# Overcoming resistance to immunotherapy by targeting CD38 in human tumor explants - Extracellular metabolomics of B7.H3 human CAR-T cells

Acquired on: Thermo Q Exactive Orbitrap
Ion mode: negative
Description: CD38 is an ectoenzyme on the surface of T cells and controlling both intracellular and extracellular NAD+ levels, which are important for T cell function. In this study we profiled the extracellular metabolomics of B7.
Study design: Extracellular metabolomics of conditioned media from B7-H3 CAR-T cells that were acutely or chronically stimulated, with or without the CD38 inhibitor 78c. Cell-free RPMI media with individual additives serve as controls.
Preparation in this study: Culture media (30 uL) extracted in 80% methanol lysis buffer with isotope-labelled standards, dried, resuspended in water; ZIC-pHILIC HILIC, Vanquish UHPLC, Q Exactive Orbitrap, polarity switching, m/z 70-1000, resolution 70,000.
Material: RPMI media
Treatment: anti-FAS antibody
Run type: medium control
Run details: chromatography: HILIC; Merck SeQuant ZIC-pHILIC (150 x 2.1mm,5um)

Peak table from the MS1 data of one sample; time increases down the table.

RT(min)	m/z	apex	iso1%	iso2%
5.44	371.062	2.6e5	-	-
5.44	190.051	2.6e5	-	-
5.44	356.079	2.5e5	-	-
5.46	328.981	1.8e6	-	-
5.46	146.046	1.2e6	-	-
5.46	250.007	1.0e6	-	-
5.46	183.006	9.5e5	-	-
5.46	130.102	8.7e5	-	-
5.46	260.049	4.3e5	-	-
5.46	173.026	3.4e5	-	-
5.46	270.025	2.9e5	-	-
5.46	256.046	2.4e5	-	-
5.46	228.931	2.2e5	-	-
5.46	355.135	2.1e5	-	-
5.48	278.124	1.2e6	19	-
5.48	463.035	7.1e5	-	-
5.48	99.009	4.6e5	-	-
5.48	462.039	2.4e5	-	-
5.48	210.025	2.3e5	-	-
5.48	207.077	2.3e5	-	-
5.48	265.057	2.1e5	-	-
5.48	396.114	2.1e5	-	-
5.50	263.023	2.4e6	-	-
5.50	170.079	1.2e6	-	-
5.50	150.023	6.6e5	-	-
5.50	165.040	6.3e5	-	-
5.50	144.030	5.8e5	-	-
5.50	327.984	4.3e5	-	-
5.50	323.156	3.3e5	-	-
5.50	294.993	3.1e5	-	-
5.50	208.934	2.5e5	-	-
5.50	289.155	2.3e5	-	-
5.50	276.044	2.1e5	-	-
5.52	103.015	1.5e6	-	-
5.52	353.049	9.5e5	-	-
5.52	96.977	8.3e5	-	-
5.52	96.970	4.8e5	-	-
5.52	80.012	3.7e5	-	-
5.52	105.019	2.6e5	-	-
5.52	88.040	2.5e5	-	-
